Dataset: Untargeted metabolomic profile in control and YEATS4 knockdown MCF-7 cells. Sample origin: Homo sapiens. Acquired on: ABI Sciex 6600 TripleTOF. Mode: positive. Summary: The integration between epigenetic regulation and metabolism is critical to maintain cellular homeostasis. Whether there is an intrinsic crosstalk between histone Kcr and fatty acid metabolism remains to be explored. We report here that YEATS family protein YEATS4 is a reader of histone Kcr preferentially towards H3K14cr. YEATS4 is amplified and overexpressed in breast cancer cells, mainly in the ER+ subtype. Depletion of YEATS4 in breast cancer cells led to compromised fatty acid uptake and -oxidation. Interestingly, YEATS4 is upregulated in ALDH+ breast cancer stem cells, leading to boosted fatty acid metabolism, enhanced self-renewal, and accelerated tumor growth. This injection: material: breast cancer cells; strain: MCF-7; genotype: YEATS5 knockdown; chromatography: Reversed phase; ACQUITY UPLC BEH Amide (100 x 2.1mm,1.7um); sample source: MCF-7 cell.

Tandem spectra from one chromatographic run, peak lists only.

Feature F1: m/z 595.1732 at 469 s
[138.126,20]
[181.076,40]
[184.070,40]
[231.049,80]
[254.790,20]
[256.100,40]
[265.033,20]
[288.077,80]
[466.127,100]
[538.144,80]

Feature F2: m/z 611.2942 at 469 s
[177.040,10]
[184.082,100]
[212.108,10]
[306.092,15]
[355.086,24]
[356.080,20]
[421.087,15]
[475.108,10]
[515.501,10]
[595.196,10]

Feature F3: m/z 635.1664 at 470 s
[231.051,9]
[355.086,95]
[409.102,22]
[466.118,5]
[484.136,50]
[506.121,27]
[538.144,20]
[595.179,15]
[613.183,45]
[635.165,100]

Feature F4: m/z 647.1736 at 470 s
[184.076,88]
[362.066,4]
[377.060,6]
[389.058,6]
[431.087,4]
[506.118,16]
[518.121,4]
[617.157,4]
[629.162,6]
[635.165,100]

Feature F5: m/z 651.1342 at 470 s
[125.007,2]
[184.078,3]
[312.071,2]
[344.043,3]
[378.027,5]
[419.045,2]
[522.085,13]
[576.114,3]
[633.116,10]
[651.132,100]

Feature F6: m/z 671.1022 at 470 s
[322.959,10]
[366.022,13]
[397.996,29]
[522.085,8]
[542.050,10]
[542.171,8]
[596.071,13]
[633.127,8]
[651.154,25]
[671.104,100]

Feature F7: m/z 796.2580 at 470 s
[184.080,100]
[796.268,2]

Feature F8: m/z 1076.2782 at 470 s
[68.002,2]
[86.981,2]
[111.991,2]
[125.002,2]
[184.080,100]
[184.845,2]
[484.123,7]
[613.183,31]
[796.260,5]
[1076.279,5]

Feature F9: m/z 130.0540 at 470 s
[41.042,25]
[43.030,21]
[45.034,21]
[50.979,21]
[56.055,25]
[56.906,21]
[57.946,21]
[70.073,50]
[84.050,100]
[103.060,25]

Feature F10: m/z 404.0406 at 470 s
[69.034,5]
[85.104,5]
[112.053,100]
[129.105,5]
[131.039,5]
[184.074,9]
[205.065,5]
[289.101,5]
[355.067,5]
[396.693,5]

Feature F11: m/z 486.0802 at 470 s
[112.052,32]
[120.970,32]
[136.066,48]
[177.040,32]
[231.055,32]
[233.044,32]
[235.011,32]
[265.074,48]
[274.063,100]
[357.093,64]

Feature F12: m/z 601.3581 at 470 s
[70.066,5]
[195.120,5]
[201.132,5]
[213.131,9]
[229.134,5]
[310.189,16]
[407.242,100]
[487.754,24]
[504.298,14]
[601.363,62]

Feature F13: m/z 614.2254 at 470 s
[231.053,17]
[232.054,13]
[355.088,99]
[356.090,100]
[409.101,14]
[410.103,24]
[484.135,21]
[485.137,77]
[539.151,30]
[596.180,24]

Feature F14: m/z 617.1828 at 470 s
[355.088,65]
[356.093,100]
[357.085,22]
[359.085,32]
[410.097,21]
[485.137,65]
[488.129,28]
[539.151,29]
[596.180,28]
[614.192,69]

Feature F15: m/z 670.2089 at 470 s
[184.080,15]
[256.104,23]
[289.997,15]
[397.001,23]
[488.138,23]
[541.157,82]
[595.069,31]
[599.183,31]
[652.183,23]
[670.215,100]

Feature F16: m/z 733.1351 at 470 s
[70.063,10]
[184.078,20]
[228.894,10]
[247.116,10]
[254.113,10]
[287.180,10]
[367.165,10]
[635.165,100]
[670.117,20]
[670.699,20]

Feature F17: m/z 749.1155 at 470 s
[61.013,2]
[70.064,2]
[82.934,2]
[86.098,2]
[474.759,4]
[522.094,7]
[633.126,4]
[635.168,7]
[651.128,100]
[689.083,4]

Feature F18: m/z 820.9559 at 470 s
[86.100,21]
[159.082,7]
[180.169,7]
[184.080,7]
[202.241,7]
[206.055,7]
[522.091,14]
[651.131,28]
[807.006,14]
[820.967,100]

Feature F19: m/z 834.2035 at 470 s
[104.111,17]
[116.073,11]
[184.080,23]
[222.034,37]
[357.088,11]
[388.223,11]
[816.178,11]
[820.975,23]
[821.487,11]
[834.200,100]

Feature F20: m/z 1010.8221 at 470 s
[148.880,33]
[168.034,33]
[184.074,33]
[293.103,33]
[329.033,33]
[380.081,67]
[613.200,100]
[757.892,67]
[796.271,67]
[834.208,67]

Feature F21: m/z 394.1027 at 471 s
[74.011,4]
[86.038,8]
[97.053,52]
[165.058,6]
[182.085,100]
[183.067,4]
[298.070,4]
[309.079,6]
[377.062,6]
[394.105,10]

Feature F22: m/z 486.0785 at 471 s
[97.035,14]
[119.016,14]
[136.067,41]
[179.037,14]
[213.028,14]
[237.023,19]
[274.066,100]
[293.062,23]
[357.091,23]
[486.076,28]

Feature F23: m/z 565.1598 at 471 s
[177.045,19]
[184.081,19]
[211.023,25]
[231.055,25]
[235.026,19]
[260.084,25]
[333.084,31]
[361.075,31]
[436.108,91]
[490.118,100]

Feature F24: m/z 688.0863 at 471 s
[86.103,5]
[98.063,8]
[126.058,13]
[150.062,23]
[168.070,15]
[204.102,5]
[206.026,11]
[248.040,11]
[266.054,8]
[284.064,100]

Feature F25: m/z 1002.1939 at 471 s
[266.043,50]
[284.066,100]
[346.178,50]
[367.157,50]
[368.175,50]
[571.293,50]
[573.243,50]
[613.182,75]
[624.847,50]
[996.524,75]

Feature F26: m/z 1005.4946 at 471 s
[86.100,5]
[209.037,2]
[542.086,5]
[600.222,5]
[614.182,5]
[796.251,5]
[987.490,5]
[1002.317,5]
[1002.567,7]
[1005.501,100]

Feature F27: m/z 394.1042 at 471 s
[86.039,4]
[97.056,29]
[138.043,4]
[154.090,9]
[182.088,100]
[193.078,4]
[224.103,4]
[298.058,4]
[309.066,7]
[314.145,4]

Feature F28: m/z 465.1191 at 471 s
[97.030,9]
[98.039,3]
[116.992,3]
[136.064,6]
[182.085,12]
[206.073,6]
[207.079,6]
[252.083,56]
[253.083,100]
[394.107,6]

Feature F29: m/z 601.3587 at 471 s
[98.061,3]
[126.063,3]
[195.118,7]
[213.131,23]
[252.085,5]
[253.079,7]
[310.184,15]
[407.241,100]
[504.304,22]
[601.355,96]

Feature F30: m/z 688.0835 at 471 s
[126.057,13]
[150.059,13]
[168.070,20]
[184.085,13]
[206.032,20]
[213.122,13]
[248.036,33]
[284.059,100]
[407.250,26]
[601.342,42]

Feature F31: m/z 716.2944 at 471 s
[70.066,2]
[86.096,2]
[88.094,2]
[180.091,100]
[284.066,2]
[376.173,3]
[688.194,2]

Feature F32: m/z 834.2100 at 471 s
[70.071,11]
[74.064,7]
[104.111,11]
[180.095,11]
[184.083,19]
[222.038,25]
[223.084,7]
[355.091,7]
[613.161,7]
[834.216,100]

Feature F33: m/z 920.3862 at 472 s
[168.074,17]
[204.096,23]
[298.121,17]
[357.144,17]
[393.182,38]
[528.210,55]
[546.219,23]
[613.186,17]
[834.212,23]
[920.381,100]

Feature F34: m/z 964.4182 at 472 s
[72.082,10]
[84.046,7]
[86.101,10]
[184.081,7]
[366.142,7]
[528.213,14]
[613.175,10]
[920.385,14]
[946.399,10]
[964.427,100]

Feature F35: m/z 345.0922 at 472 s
[57.962,10]
[70.050,10]
[81.048,20]
[98.990,20]
[122.082,100]
[126.041,20]
[136.069,20]
[149.189,10]
[224.021,40]
[230.078,20]

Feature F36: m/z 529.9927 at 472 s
[72.992,25]
[88.041,25]
[97.030,100]
[122.062,25]
[136.070,25]
[250.107,50]
[280.918,50]
[296.967,75]
[376.920,75]
[415.955,50]

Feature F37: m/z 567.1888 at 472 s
[130.053,27]
[179.056,54]
[201.090,41]
[233.072,27]
[262.094,27]
[308.103,100]
[421.104,27]
[492.124,27]
[521.250,27]
[528.895,27]

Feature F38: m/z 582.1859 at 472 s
[57.954,20]
[97.028,20]
[108.892,20]
[162.024,20]
[184.074,20]
[216.002,20]
[355.083,60]
[391.092,40]
[453.143,40]
[582.184,100]

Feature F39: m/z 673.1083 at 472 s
[54.910,9]
[62.039,9]
[70.071,9]
[84.080,9]
[89.045,9]
[184.081,17]
[270.943,17]
[399.985,17]
[598.069,17]
[673.117,100]

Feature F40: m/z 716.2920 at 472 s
[70.080,4]
[86.100,4]
[101.884,4]
[120.078,4]
[135.067,4]
[139.069,4]
[180.093,100]
[184.074,4]
[185.088,4]
[385.111,8]

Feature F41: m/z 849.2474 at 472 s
[44.052,60]
[72.082,80]
[180.089,60]
[184.079,80]
[200.112,60]
[358.177,60]
[652.362,80]
[708.737,100]
[755.422,80]
[755.758,80]

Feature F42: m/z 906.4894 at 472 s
[70.067,100]
[72.080,100]
[184.078,100]
[542.737,100]
[543.261,100]
[597.313,100]
[652.344,100]
[676.048,100]
[804.106,100]
[881.486,100]

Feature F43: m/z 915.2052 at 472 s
[182.090,4]
[184.081,7]
[308.103,100]
[583.072,7]
[712.119,91]
[817.086,7]
[866.012,7]
[877.406,7]
[893.329,7]
[905.003,7]

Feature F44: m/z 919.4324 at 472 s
[70.051,14]
[72.059,14]
[308.106,41]
[613.189,41]
[712.138,28]
[898.491,28]
[915.331,28]
[915.480,41]
[915.620,41]
[919.422,100]

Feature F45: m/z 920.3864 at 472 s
[190.086,9]
[204.086,13]
[268.100,9]
[357.159,18]
[366.161,18]
[393.182,13]
[528.220,64]
[758.345,13]
[915.629,13]
[920.389,100]

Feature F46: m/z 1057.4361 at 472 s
[204.104,36]
[215.880,36]
[416.279,36]
[528.207,36]
[920.368,100]
[1023.396,36]
[1053.841,71]
[1054.023,54]
[1054.416,71]
[1057.430,54]

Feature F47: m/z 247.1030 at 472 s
[49.051,3]
[56.048,3]
[57.025,3]
[70.070,3]
[84.046,6]
[136.066,100]
[148.068,9]
[149.081,6]
[174.088,6]
[202.080,6]

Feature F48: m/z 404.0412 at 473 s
[97.033,14]
[100.024,5]
[104.102,5]
[112.052,100]
[127.115,5]
[136.071,10]
[184.082,5]
[242.092,5]
[244.890,5]
[314.162,5]

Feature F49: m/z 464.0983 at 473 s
[206.075,2]
[234.073,2]
[252.083,100]
[343.027,3]

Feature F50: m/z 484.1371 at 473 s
[130.053,11]
[177.036,35]
[209.009,21]
[211.029,16]
[231.051,27]
[235.028,40]
[252.085,78]
[298.058,16]
[355.089,100]
[409.102,16]

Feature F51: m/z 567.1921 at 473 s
[84.048,13]
[133.064,13]
[179.060,50]
[233.068,13]
[235.031,13]
[260.107,26]
[290.091,13]
[308.096,100]
[310.192,13]
[492.137,13]

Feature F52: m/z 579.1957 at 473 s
[184.082,31]
[201.040,31]
[229.041,31]
[231.053,31]
[304.069,100]
[308.101,31]
[375.108,31]
[450.145,61]
[504.150,46]
[561.170,46]

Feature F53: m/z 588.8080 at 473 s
[70.067,11]
[72.082,100]
[102.056,46]
[233.126,23]
[330.077,23]
[426.999,23]
[435.252,23]
[454.746,23]
[472.749,34]
[571.367,23]

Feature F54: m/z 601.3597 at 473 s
[70.067,5]
[104.112,3]
[126.066,3]
[167.123,4]
[195.126,5]
[213.131,19]
[310.179,13]
[407.253,100]
[504.298,26]
[601.356,84]

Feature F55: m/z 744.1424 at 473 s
[136.066,16]
[232.092,12]
[407.248,5]
[410.049,6]
[490.001,7]
[506.064,3]
[508.020,39]
[601.363,6]
[604.047,100]
[622.061,21]

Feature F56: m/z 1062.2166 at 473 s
[136.061,18]
[410.043,18]
[490.022,18]
[506.061,18]
[508.039,45]
[604.044,100]
[622.065,27]
[635.162,36]
[744.151,18]
[1062.230,45]

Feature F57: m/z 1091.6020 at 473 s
[184.082,3]
[532.116,3]
[1053.842,3]
[1062.203,5]
[1062.418,5]
[1062.578,5]
[1088.054,3]
[1088.188,3]
[1088.517,5]
[1091.608,100]

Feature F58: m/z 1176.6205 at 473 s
[45.063,2]
[1091.468,5]
[1091.617,12]
[1091.752,100]
[1091.896,70]
[1092.026,63]
[1092.183,39]
[1092.351,5]
[1092.462,5]
[1176.608,47]

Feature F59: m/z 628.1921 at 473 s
[129.108,100]
[226.130,26]
[243.155,34]
[426.132,26]
[436.278,26]
[453.303,52]
[492.149,26]
[529.995,43]
[554.869,26]
[619.869,34]

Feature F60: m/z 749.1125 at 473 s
[70.064,3]
[84.083,6]
[86.103,6]
[129.114,3]
[182.036,3]
[442.284,6]
[628.379,57]
[628.890,10]
[651.128,100]
[705.904,6]

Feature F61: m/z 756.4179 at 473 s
[55.079,7]
[70.069,7]
[86.096,14]
[136.072,14]
[245.105,14]
[274.101,14]
[651.135,28]
[706.408,14]
[737.389,14]
[756.408,100]

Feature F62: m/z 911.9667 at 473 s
[120.084,50]
[184.080,100]
[204.098,50]
[206.095,25]
[346.178,50]
[449.195,50]
[756.412,50]
[770.387,50]
[796.755,100]
[797.076,75]

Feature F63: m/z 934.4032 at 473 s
[184.080,5]
[204.096,11]
[366.153,5]
[407.188,11]
[528.204,23]
[772.342,15]
[836.223,5]
[909.470,5]
[912.146,5]
[934.406,100]

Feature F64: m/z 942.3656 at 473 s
[70.068,38]
[72.082,64]
[728.357,38]
[840.113,38]
[842.306,100]
[842.505,64]
[842.726,51]
[842.922,51]
[934.394,64]
[942.354,64]

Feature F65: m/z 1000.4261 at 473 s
[72.084,7]
[502.243,7]
[718.943,7]
[842.510,11]
[842.722,11]
[842.930,7]
[843.122,7]
[942.375,7]
[969.974,7]
[1000.428,100]

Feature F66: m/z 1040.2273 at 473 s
[138.063,15]
[184.076,15]
[207.953,15]
[219.868,15]
[338.257,15]
[484.117,29]
[613.190,100]
[1000.477,29]
[1000.579,29]
[1040.236,44]

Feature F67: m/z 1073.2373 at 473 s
[184.078,2]
[204.094,2]
[464.141,6]
[566.222,6]
[601.173,4]
[646.182,7]
[944.184,6]
[1040.562,4]
[1055.247,4]
[1073.233,100]

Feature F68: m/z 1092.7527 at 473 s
[85.043,13]
[184.074,13]
[548.209,13]
[566.245,13]
[613.190,13]
[646.175,13]
[913.517,13]
[1053.614,13]
[1073.224,100]
[1092.741,41]

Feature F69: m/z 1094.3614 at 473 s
[81.894,3]
[184.080,7]
[613.176,7]
[945.934,7]
[1092.170,7]
[1092.332,7]
[1092.462,22]
[1092.606,51]
[1092.750,42]
[1094.349,100]

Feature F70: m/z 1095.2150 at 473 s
[184.078,67]
[322.139,33]
[668.194,67]
[966.170,67]
[1077.178,67]
[1091.752,67]
[1092.462,67]
[1092.611,100]
[1092.722,67]
[1093.150,67]

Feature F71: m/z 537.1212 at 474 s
[136.067,100]
[177.042,11]
[282.071,7]
[293.112,13]
[306.089,7]
[334.142,9]
[410.043,12]
[428.060,28]
[437.174,38]
[508.036,43]

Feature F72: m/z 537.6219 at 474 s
[136.066,100]
[177.042,15]
[231.053,18]
[410.043,15]
[428.052,18]
[437.174,29]
[438.162,22]
[464.145,15]
[508.030,55]
[509.018,15]

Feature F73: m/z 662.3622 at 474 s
[86.099,50]
[106.053,100]
[136.074,50]
[187.076,50]
[212.117,50]
[217.093,50]
[235.100,50]
[308.176,50]
[325.195,100]
[437.171,50]

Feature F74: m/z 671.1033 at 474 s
[70.068,7]
[86.082,7]
[184.076,13]
[397.996,13]
[542.047,13]
[596.085,13]
[653.228,13]
[662.365,13]
[662.695,13]
[671.111,100]

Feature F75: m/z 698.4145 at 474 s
[72.085,20]
[101.078,20]
[102.056,20]
[129.116,20]
[190.979,20]
[221.089,40]
[466.236,40]
[504.308,100]
[671.107,40]
[680.229,40]

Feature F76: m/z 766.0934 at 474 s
[184.078,40]
[271.151,40]
[296.960,40]
[428.049,40]
[529.992,40]
[626.046,60]
[635.187,40]
[644.058,100]
[651.039,40]
[698.419,40]

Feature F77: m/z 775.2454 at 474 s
[70.067,27]
[231.055,27]
[274.108,40]
[355.091,27]
[484.136,54]
[550.139,54]
[613.197,27]
[622.033,27]
[757.228,67]
[775.235,100]

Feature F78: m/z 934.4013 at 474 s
[55.919,20]
[86.099,40]
[184.080,40]
[204.095,40]
[366.151,40]
[407.191,100]
[484.139,40]
[528.217,100]
[772.346,40]
[836.211,40]

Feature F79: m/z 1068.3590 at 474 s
[97.900,6]
[184.080,6]
[294.322,6]
[308.111,6]
[325.109,6]
[407.185,6]
[450.041,6]
[465.002,6]
[934.415,30]
[1068.359,100]

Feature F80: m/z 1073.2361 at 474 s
[204.099,3]
[330.077,3]
[464.151,4]
[566.222,7]
[646.207,5]
[664.208,4]
[944.206,5]
[1055.216,4]
[1068.359,7]
[1073.252,100]

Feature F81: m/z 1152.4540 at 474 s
[145.054,3]
[163.065,4]
[325.125,66]
[487.189,100]
[649.244,66]
[811.304,60]
[973.370,31]
[1073.220,7]
[1135.431,26]
[1152.467,12]

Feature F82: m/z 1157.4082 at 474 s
[137.069,1]
[325.130,4]
[487.183,11]
[649.244,12]
[811.328,11]
[973.383,5]
[1135.445,4]
[1151.894,2]
[1152.486,2]
[1157.424,100]

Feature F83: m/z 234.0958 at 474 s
[56.050,7]
[80.051,6]
[83.040,4]
[84.047,18]
[106.034,4]
[123.060,100]

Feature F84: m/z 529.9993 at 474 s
[97.030,100]
[136.067,100]
[184.087,50]
[250.110,50]
[280.899,75]
[296.963,100]
[376.937,100]
[410.052,50]
[415.967,50]
[428.063,50]

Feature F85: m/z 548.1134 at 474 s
[136.067,87]
[177.038,35]
[184.078,35]
[334.036,35]
[376.926,35]
[410.052,35]
[428.052,100]
[437.166,52]
[486.129,69]
[530.011,52]

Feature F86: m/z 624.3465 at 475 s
[70.069,88]
[71.071,14]
[101.078,27]
[106.052,41]
[183.154,100]
[184.082,27]
[185.094,27]
[211.160,54]
[295.118,27]
[437.174,27]

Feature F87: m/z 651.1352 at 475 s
[70.070,4]
[321.098,7]
[344.035,7]
[378.029,14]
[453.255,7]
[522.098,14]
[624.321,7]
[624.675,7]
[633.120,18]
[651.132,100]

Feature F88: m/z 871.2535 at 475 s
[70.064,30]
[72.082,60]
[86.102,30]
[102.056,45]
[651.147,100]
[842.318,45]
[842.514,60]
[842.710,45]
[843.114,45]
[871.257,60]

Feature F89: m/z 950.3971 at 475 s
[184.074,67]
[204.093,67]
[528.224,67]
[546.237,67]
[622.061,67]
[731.307,67]
[744.121,67]
[788.308,67]
[842.718,100]
[842.910,67]

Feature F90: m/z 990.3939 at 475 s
[129.845,8]
[163.063,24]
[174.202,8]
[325.127,100]
[487.177,54]
[528.211,16]
[649.244,49]
[811.304,24]
[950.374,32]
[973.365,24]

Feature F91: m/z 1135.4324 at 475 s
[104.009,11]
[114.057,11]
[204.941,21]
[325.122,100]
[451.160,21]
[487.174,73]
[613.187,21]
[649.229,59]
[811.357,32]
[990.363,21]

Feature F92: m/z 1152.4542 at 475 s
[163.069,4]
[289.103,3]
[325.127,62]
[487.186,100]
[649.251,79]
[650.250,3]
[811.308,61]
[973.370,33]
[1135.436,26]
[1152.457,6]

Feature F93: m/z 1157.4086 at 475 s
[163.069,1]
[325.127,10]
[487.180,11]
[613.256,1]
[649.244,10]
[811.308,10]
[973.361,5]
[994.725,1]
[1135.450,5]
[1157.415,100]

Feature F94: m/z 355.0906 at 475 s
[126.021,100]
[130.045,100]
[131.020,100]
[136.062,100]
[136.934,100]
[163.042,100]
[169.003,100]
[184.084,100]
[228.284,100]
[234.921,100]

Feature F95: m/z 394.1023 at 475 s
[86.038,7]
[97.051,44]
[139.062,2]
[154.086,2]
[165.051,2]
[182.085,100]
[298.051,3]
[309.069,7]
[314.130,4]
[394.100,11]

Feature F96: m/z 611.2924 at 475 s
[101.075,39]
[102.059,83]
[129.068,86]
[130.053,77]
[184.080,91]
[240.106,100]
[318.151,58]
[574.826,92]
[575.065,67]
[607.084,37]

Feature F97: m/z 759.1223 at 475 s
[235.078,40]
[240.104,40]
[281.062,40]
[318.143,40]
[428.049,53]
[574.829,53]
[575.078,40]
[606.831,40]
[729.081,100]
[729.408,79]

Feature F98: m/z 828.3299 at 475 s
[70.067,9]
[145.054,9]
[163.069,14]
[184.068,5]
[222.093,5]
[247.090,5]
[272.018,5]
[280.725,5]
[325.127,100]
[487.195,9]

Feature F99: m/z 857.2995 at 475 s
[256.133,50]
[277.113,50]
[323.080,50]
[325.119,50]
[393.138,50]
[394.097,100]
[409.130,50]
[472.172,50]
[828.362,100]
[839.315,100]

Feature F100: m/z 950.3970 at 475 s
[72.082,7]
[86.099,10]
[184.080,7]
[204.103,7]
[387.169,7]
[528.217,16]
[622.058,7]
[788.332,10]
[857.346,10]
[950.391,100]

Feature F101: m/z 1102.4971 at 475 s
[184.080,100]
[254.730,33]
[366.161,33]
[372.199,33]
[710.190,67]
[950.248,67]
[950.400,67]
[950.512,67]
[950.820,67]
[1040.798,67]

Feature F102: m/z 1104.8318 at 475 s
[174.066,27]
[184.084,27]
[325.135,27]
[590.372,27]
[1073.252,27]
[1074.233,27]
[1102.178,27]
[1102.500,69]
[1102.916,27]
[1104.816,100]

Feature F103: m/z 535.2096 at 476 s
[60.077,26]
[148.067,66]
[241.098,26]
[242.076,26]
[259.106,39]
[276.133,26]
[277.120,100]
[343.134,26]
[406.162,66]
[535.211,66]

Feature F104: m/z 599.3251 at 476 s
[70.069,32]
[110.072,32]
[152.935,32]
[266.137,32]
[341.083,32]
[391.215,32]
[411.747,32]
[487.754,32]
[575.335,32]
[599.328,100]

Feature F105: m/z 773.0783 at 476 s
[86.099,14]
[184.036,14]
[389.135,14]
[411.741,14]
[466.106,14]
[485.590,14]
[599.338,28]
[671.883,28]
[675.129,28]
[773.073,100]

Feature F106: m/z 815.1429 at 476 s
[72.087,20]
[84.047,20]
[240.104,40]
[621.147,40]
[773.077,100]
[773.194,40]
[773.405,80]
[776.778,60]
[777.118,40]
[809.784,40]

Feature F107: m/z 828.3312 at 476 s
[70.067,6]
[86.098,6]
[163.072,6]
[226.134,6]
[325.127,36]
[487.177,10]
[666.118,6]
[814.791,10]
[815.120,100]
[815.449,48]

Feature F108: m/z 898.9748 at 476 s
[86.098,67]
[136.082,100]
[136.901,67]
[184.078,67]
[212.074,33]
[229.132,33]
[325.125,67]
[596.321,67]
[833.442,67]
[889.894,67]

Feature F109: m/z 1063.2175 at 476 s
[892.470,32]
[892.986,19]
[898.972,25]
[935.984,19]
[1008.008,19]
[1051.544,25]
[1057.554,51]
[1057.884,100]
[1058.240,19]
[1063.215,25]

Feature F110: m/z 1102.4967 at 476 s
[79.952,4]
[184.080,4]
[186.068,4]
[465.560,4]
[842.959,4]
[940.470,4]
[1005.195,4]
[1054.230,4]
[1057.568,6]
[1102.500,100]

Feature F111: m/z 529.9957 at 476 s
[97.030,47]
[136.064,100]
[200.933,23]
[206.063,23]
[250.112,35]
[280.920,35]
[296.977,23]
[376.937,75]
[410.049,35]
[529.998,47]

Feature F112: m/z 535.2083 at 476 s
[74.947,20]
[84.037,20]
[148.065,80]
[214.078,40]
[259.106,40]
[277.115,100]
[343.136,40]
[389.135,40]
[406.165,100]
[535.214,100]

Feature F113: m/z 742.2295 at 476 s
[231.055,10]
[355.091,15]
[484.132,32]
[538.154,10]
[545.967,10]
[595.179,10]
[613.186,60]
[667.206,10]
[724.228,20]
[742.236,100]

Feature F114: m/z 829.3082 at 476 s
[86.100,23]
[295.110,23]
[472.169,23]
[517.203,34]
[613.173,34]
[651.975,23]
[742.232,23]
[742.393,23]
[792.999,23]
[829.304,100]

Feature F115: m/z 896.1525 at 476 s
[199.114,2]
[204.842,4]
[234.120,4]
[250.989,4]
[292.132,4]
[829.320,4]
[847.138,4]
[860.818,4]
[893.381,4]
[896.156,100]

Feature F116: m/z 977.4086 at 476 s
[204.092,12]
[355.150,12]
[366.145,12]
[414.166,18]
[450.202,23]
[528.220,18]
[896.143,79]
[896.492,83]
[896.820,23]
[977.416,100]

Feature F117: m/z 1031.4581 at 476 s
[45.904,8]
[154.114,8]
[172.933,8]
[184.087,8]
[224.169,8]
[247.110,8]
[323.131,8]
[428.066,25]
[977.429,33]
[1031.465,100]

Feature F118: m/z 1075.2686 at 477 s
[298.826,33]
[310.987,33]
[437.168,67]
[456.276,67]
[568.214,67]
[877.561,67]
[902.431,67]
[946.189,67]
[1031.474,100]
[1031.732,67]
